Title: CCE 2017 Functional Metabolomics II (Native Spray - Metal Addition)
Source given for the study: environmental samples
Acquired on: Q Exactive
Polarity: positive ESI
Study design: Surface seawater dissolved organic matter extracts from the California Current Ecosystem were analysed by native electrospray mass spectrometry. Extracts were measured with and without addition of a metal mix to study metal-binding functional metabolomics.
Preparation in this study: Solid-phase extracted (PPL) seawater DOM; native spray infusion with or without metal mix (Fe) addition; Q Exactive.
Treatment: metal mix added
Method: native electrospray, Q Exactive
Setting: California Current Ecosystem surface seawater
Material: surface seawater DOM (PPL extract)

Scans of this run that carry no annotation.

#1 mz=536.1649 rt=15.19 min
mz 91.0578 intens 6
mz 149.0448 intens 22
mz 167.0553 intens 22
mz 221.0841 intens 4
mz 223.0635 intens 5
mz 225.0427 intens 5
mz 239.0947 intens 8
mz 281.0507 intens 17
mz 283.0301 intens 6
mz 299.0614 intens 100
mz 344.9761 intens 16
mz 359.0282 intens 9
mz 415.0362 intens 13
mz 503.1070 intens 5

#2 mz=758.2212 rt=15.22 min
mz 91.0579 intens 28
mz 149.0449 intens 22
mz 167.0554 intens 30
mz 184.0733 intens 18
mz 221.0843 intens 11
mz 225.0428 intens 19
mz 227.0223 intens 4
mz 239.0948 intens 24
mz 268.9792 intens 2
mz 281.0508 intens 15
mz 283.0302 intens 5
mz 285.0092 intens 9
mz 285.2424 intens 4
mz 299.0615 intens 100
mz 324.9859 intens 3
mz 341.0175 intens 4
mz 342.9974 intens 3
mz 344.9764 intens 16
mz 355.0697 intens 15
mz 359.0283 intens 38
mz 415.0364 intens 13
mz 429.0887 intens 13
mz 503.1075 intens 8

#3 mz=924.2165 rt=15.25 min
mz 91.0579 intens 78
mz 149.0448 intens 19
mz 167.0556 intens 25
mz 221.0844 intens 7
mz 223.0641 intens 19
mz 225.0424 intens 22
mz 239.0945 intens 16
mz 268.9778 intens 12
mz 281.0524 intens 5
mz 283.0304 intens 5
mz 285.0094 intens 57
mz 297.0836 intens 5
mz 299.0620 intens 70
mz 303.0204 intens 6
mz 311.9246 intens 8
mz 311.9529 intens 6
mz 355.0699 intens 100
mz 359.0283 intens 73
mz 371.1013 intens 23
mz 373.0783 intens 8
mz 418.9925 intens 5
mz 429.0899 intens 31
mz 445.1224 intens 6
mz 448.1201 intens 4
mz 558.8121 intens 4
mz 574.3251 intens 4
mz 626.2565 intens 4
mz 744.9367 intens 4

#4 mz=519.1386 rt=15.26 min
mz 91.0579 intens 18
mz 149.0449 intens 23
mz 167.0555 intens 31
mz 221.0841 intens 4
mz 223.0634 intens 4
mz 225.0429 intens 6
mz 239.0948 intens 7
mz 266.9995 intens 2
mz 281.0508 intens 16
mz 283.0303 intens 11
mz 299.0616 intens 100
mz 344.9764 intens 20
mz 359.0281 intens 8
mz 415.0365 intens 10

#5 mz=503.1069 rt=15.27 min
mz 91.0579 intens 22
mz 149.0449 intens 32
mz 167.0554 intens 46
mz 221.0843 intens 5
mz 239.0948 intens 13
mz 281.0508 intens 15
mz 283.0302 intens 9
mz 299.0615 intens 100
mz 314.2775 intens 2
mz 344.9763 intens 28
mz 359.0282 intens 11
mz 415.0364 intens 15
mz 503.1060 intens 2

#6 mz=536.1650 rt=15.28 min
mz 91.0578 intens 7
mz 149.0448 intens 21
mz 167.0553 intens 21
mz 221.0840 intens 4
mz 223.0636 intens 5
mz 225.0426 intens 4
mz 239.0947 intens 7
mz 281.0507 intens 17
mz 283.0302 intens 6
mz 299.0614 intens 100
mz 344.9761 intens 16
mz 359.0283 intens 9
mz 415.0362 intens 13
mz 503.1069 intens 6

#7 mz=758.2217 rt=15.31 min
mz 91.0579 intens 28
mz 149.0448 intens 22
mz 167.0555 intens 33
mz 184.0733 intens 14
mz 221.0845 intens 10
mz 225.0428 intens 19
mz 227.0223 intens 4
mz 239.0950 intens 23
mz 268.9785 intens 3
mz 281.0508 intens 17
mz 283.0299 intens 5
mz 285.0096 intens 10
mz 285.2428 intens 4
mz 299.0615 intens 100
mz 324.9865 intens 3
mz 341.0180 intens 6
mz 342.9977 intens 4
mz 344.9761 intens 16
mz 355.0699 intens 15
mz 359.0284 intens 39
mz 415.0375 intens 13
mz 429.0890 intens 11
mz 503.1061 intens 7

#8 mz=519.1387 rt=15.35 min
mz 91.0579 intens 19
mz 149.0449 intens 23
mz 167.0555 intens 31
mz 221.0842 intens 4
mz 223.0640 intens 4
mz 225.0429 intens 5
mz 239.0948 intens 7
mz 266.9988 intens 2
mz 281.0506 intens 16
mz 283.0304 intens 11
mz 299.0616 intens 100
mz 344.9766 intens 22
mz 359.0282 intens 8
mz 415.0367 intens 10

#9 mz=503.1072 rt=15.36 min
mz 91.0579 intens 24
mz 149.0449 intens 35
mz 167.0554 intens 43
mz 221.0849 intens 4
mz 239.0949 intens 12
mz 281.0508 intens 15
mz 283.0298 intens 9
mz 299.0616 intens 100
mz 314.2775 intens 4
mz 344.9761 intens 24
mz 359.0284 intens 13
mz 415.0377 intens 15

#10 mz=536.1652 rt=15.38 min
mz 91.0579 intens 8
mz 149.0449 intens 21
mz 167.0554 intens 23
mz 221.0841 intens 4
mz 223.0635 intens 5
mz 225.0428 intens 4
mz 239.0948 intens 8
mz 281.0508 intens 17
mz 283.0302 intens 7
mz 299.0615 intens 100
mz 344.9763 intens 16
mz 359.0282 intens 8
mz 415.0365 intens 14
mz 503.1069 intens 5

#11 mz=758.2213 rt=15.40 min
mz 77.9518 intens 5
mz 86.0968 intens 4
mz 91.0579 intens 30
mz 118.9127 intens 4
mz 133.0840 intens 3
mz 149.0447 intens 22
mz 167.0554 intens 29
mz 184.0732 intens 22
mz 221.0846 intens 9
mz 225.0424 intens 15
mz 239.0942 intens 22
mz 268.9771 intens 4
mz 281.0511 intens 15
mz 283.0315 intens 3
mz 285.0099 intens 6
mz 299.0612 intens 100
mz 299.0925 intens 6
mz 311.7594 intens 4
mz 311.7887 intens 6
mz 311.8177 intens 7
mz 341.0186 intens 5
mz 342.9979 intens 4
mz 344.9756 intens 18
mz 355.0696 intens 11
mz 359.0275 intens 37
mz 415.0357 intens 12
mz 429.0882 intens 12
mz 503.1070 intens 9

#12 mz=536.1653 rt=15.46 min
mz 91.0578 intens 10
mz 149.0448 intens 21
mz 167.0554 intens 25
mz 221.0842 intens 4
mz 223.0635 intens 5
mz 225.0427 intens 5
mz 239.0947 intens 7
mz 281.0508 intens 17
mz 283.0302 intens 6
mz 299.0615 intens 100
mz 344.9762 intens 16
mz 359.0282 intens 8
mz 415.0363 intens 13
mz 503.1074 intens 5

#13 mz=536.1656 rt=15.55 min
mz 91.0579 intens 10
mz 149.0449 intens 19
mz 167.0555 intens 25
mz 221.0844 intens 4
mz 223.0635 intens 5
mz 225.0428 intens 5
mz 239.0948 intens 8
mz 281.0508 intens 16
mz 283.0303 intens 6
mz 299.0616 intens 100
mz 344.9763 intens 15
mz 359.0283 intens 9
mz 415.0366 intens 13
mz 503.1071 intens 5

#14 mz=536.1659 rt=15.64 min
mz 91.0579 intens 11
mz 149.0449 intens 18
mz 167.0554 intens 24
mz 221.0843 intens 4
mz 223.0636 intens 4
mz 225.0430 intens 4
mz 239.0948 intens 8
mz 281.0508 intens 15
mz 283.0301 intens 6
mz 299.0615 intens 100
mz 344.9764 intens 14
mz 359.0284 intens 8
mz 415.0364 intens 11
mz 503.1072 intens 5

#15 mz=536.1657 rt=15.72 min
mz 91.0579 intens 10
mz 149.0448 intens 18
mz 167.0554 intens 25
mz 221.0840 intens 4
mz 223.0638 intens 4
mz 225.0427 intens 5
mz 239.0947 intens 7
mz 281.0508 intens 15
mz 283.0298 intens 6
mz 299.0615 intens 100
mz 344.9761 intens 15
mz 359.0282 intens 8
mz 415.0364 intens 12
mz 503.1074 intens 6

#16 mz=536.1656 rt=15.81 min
mz 91.0578 intens 11
mz 149.0448 intens 19
mz 167.0553 intens 25
mz 221.0835 intens 3
mz 223.0638 intens 5
mz 225.0426 intens 5
mz 239.0948 intens 8
mz 281.0508 intens 16
mz 283.0303 intens 7
mz 299.0615 intens 100
mz 344.9764 intens 15
mz 359.0285 intens 9
mz 415.0364 intens 12
mz 503.1071 intens 5

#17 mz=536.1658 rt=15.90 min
mz 91.0579 intens 11
mz 149.0448 intens 19
mz 167.0553 intens 24
mz 221.0840 intens 3
mz 223.0634 intens 4
mz 225.0426 intens 4
mz 239.0948 intens 8
mz 281.0506 intens 15
mz 283.0303 intens 6
mz 299.0614 intens 100
mz 344.9762 intens 15
mz 359.0282 intens 9
mz 415.0365 intens 13
mz 503.1056 intens 5

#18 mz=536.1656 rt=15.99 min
mz 91.0578 intens 10
mz 149.0448 intens 18
mz 167.0553 intens 26
mz 221.0845 intens 3
mz 223.0638 intens 4
mz 225.0424 intens 4
mz 239.0947 intens 7
mz 281.0508 intens 16
mz 283.0305 intens 6
mz 299.0613 intens 100
mz 344.9763 intens 16
mz 359.0288 intens 9
mz 415.0366 intens 12
mz 503.1076 intens 5

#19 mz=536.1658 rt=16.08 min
mz 91.0579 intens 12
mz 149.0449 intens 18
mz 167.0554 intens 26
mz 221.0848 intens 3
mz 223.0634 intens 4
mz 225.0429 intens 5
mz 239.0948 intens 8
mz 281.0507 intens 16
mz 283.0298 intens 8
mz 299.0615 intens 100
mz 344.9761 intens 15
mz 359.0284 intens 8
mz 415.0366 intens 12
mz 503.1066 intens 5

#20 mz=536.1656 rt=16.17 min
mz 91.0578 intens 11
mz 149.0449 intens 19
mz 167.0555 intens 22
mz 221.0836 intens 3
mz 223.0631 intens 4
mz 225.0431 intens 5
mz 239.0949 intens 7
mz 281.0510 intens 17
mz 283.0300 intens 6
mz 299.0615 intens 100
mz 344.9760 intens 15
mz 359.0280 intens 7
mz 415.0367 intens 14
mz 503.1081 intens 5

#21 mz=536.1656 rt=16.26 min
mz 91.0579 intens 10
mz 149.0449 intens 17
mz 167.0553 intens 26
mz 221.0839 intens 4
mz 223.0640 intens 4
mz 225.0426 intens 4
mz 239.0951 intens 7
mz 281.0509 intens 15
mz 283.0301 intens 6
mz 299.0615 intens 100
mz 344.9762 intens 17
mz 359.0283 intens 8
mz 415.0365 intens 11
mz 503.1077 intens 5

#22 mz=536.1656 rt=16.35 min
mz 91.0578 intens 11
mz 149.0448 intens 18
mz 167.0554 intens 26
mz 221.0848 intens 4
mz 223.0631 intens 4
mz 225.0427 intens 5
mz 239.0947 intens 7
mz 281.0507 intens 15
mz 283.0300 intens 6
mz 299.0615 intens 100
mz 344.9763 intens 16
mz 359.0281 intens 8
mz 415.0363 intens 12
mz 503.1053 intens 7

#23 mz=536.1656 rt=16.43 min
mz 91.0579 intens 12
mz 149.0449 intens 19
mz 167.0555 intens 27
mz 221.0848 intens 3
mz 223.0642 intens 4
mz 225.0431 intens 5
mz 239.0949 intens 8
mz 281.0510 intens 17
mz 283.0307 intens 7
mz 299.0617 intens 100
mz 344.9765 intens 16
mz 359.0284 intens 7
mz 415.0363 intens 14
mz 503.1079 intens 5

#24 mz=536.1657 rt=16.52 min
mz 91.0580 intens 9
mz 149.0449 intens 17
mz 167.0555 intens 23
mz 221.0846 intens 4
mz 223.0638 intens 4
mz 225.0435 intens 4
mz 239.0947 intens 7
mz 281.0508 intens 15
mz 283.0305 intens 5
mz 299.0616 intens 100
mz 344.9768 intens 13
mz 359.0284 intens 9
mz 415.0360 intens 11
mz 503.1085 intens 5

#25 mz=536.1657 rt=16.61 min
mz 91.0579 intens 11
mz 149.0449 intens 18
mz 167.0554 intens 26
mz 221.0838 intens 3
mz 223.0635 intens 4
mz 225.0430 intens 5
mz 239.0948 intens 7
mz 281.0511 intens 14
mz 283.0302 intens 7
mz 299.0616 intens 100
mz 311.9124 intens 2
mz 344.9764 intens 16
mz 359.0290 intens 9
mz 415.0372 intens 13
mz 503.1070 intens 6

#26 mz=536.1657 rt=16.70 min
mz 91.0578 intens 11
mz 149.0448 intens 17
mz 167.0554 intens 24
mz 221.0841 intens 3
mz 223.0636 intens 4
mz 225.0428 intens 5
mz 239.0947 intens 6
mz 281.0508 intens 15
mz 283.0307 intens 5
mz 299.0615 intens 100
mz 311.9111 intens 2
mz 344.9761 intens 16
mz 359.0286 intens 9
mz 415.0367 intens 13
mz 503.1075 intens 6

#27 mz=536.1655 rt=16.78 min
mz 91.0578 intens 11
mz 149.0449 intens 17
mz 167.0553 intens 24
mz 221.0843 intens 3
mz 223.0634 intens 5
mz 225.0426 intens 3
mz 239.0948 intens 9
mz 281.0510 intens 15
mz 283.0302 intens 6
mz 299.0614 intens 100
mz 311.9343 intens 3
mz 344.9760 intens 15
mz 359.0278 intens 8
mz 415.0368 intens 12
mz 503.1057 intens 5

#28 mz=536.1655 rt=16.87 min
mz 91.0578 intens 9
mz 149.0448 intens 18
mz 167.0553 intens 22
mz 221.0841 intens 4
mz 223.0632 intens 5
mz 225.0424 intens 4
mz 239.0949 intens 7
mz 281.0507 intens 16
mz 283.0301 intens 5
mz 299.0615 intens 100
mz 344.9762 intens 16
mz 359.0285 intens 8
mz 415.0370 intens 12
mz 503.1086 intens 5

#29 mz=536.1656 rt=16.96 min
mz 91.0578 intens 12
mz 149.0448 intens 17
mz 167.0555 intens 23
mz 221.0843 intens 3
mz 223.0636 intens 4
mz 225.0430 intens 3
mz 239.0948 intens 7
mz 281.0511 intens 14
mz 283.0304 intens 5
mz 299.0614 intens 100
mz 311.9112 intens 2
mz 311.9535 intens 2
mz 344.9762 intens 16
mz 359.0284 intens 8
mz 415.0366 intens 12
mz 503.1062 intens 5

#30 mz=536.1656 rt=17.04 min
mz 91.0578 intens 10
mz 149.0448 intens 16
mz 167.0555 intens 25
mz 221.0846 intens 3
mz 223.0640 intens 3
mz 225.0432 intens 4
mz 239.0950 intens 7
mz 281.0508 intens 16
mz 283.0295 intens 6
mz 299.0615 intens 100
mz 344.9763 intens 14
mz 359.0281 intens 7
mz 415.0365 intens 12
mz 503.1083 intens 6
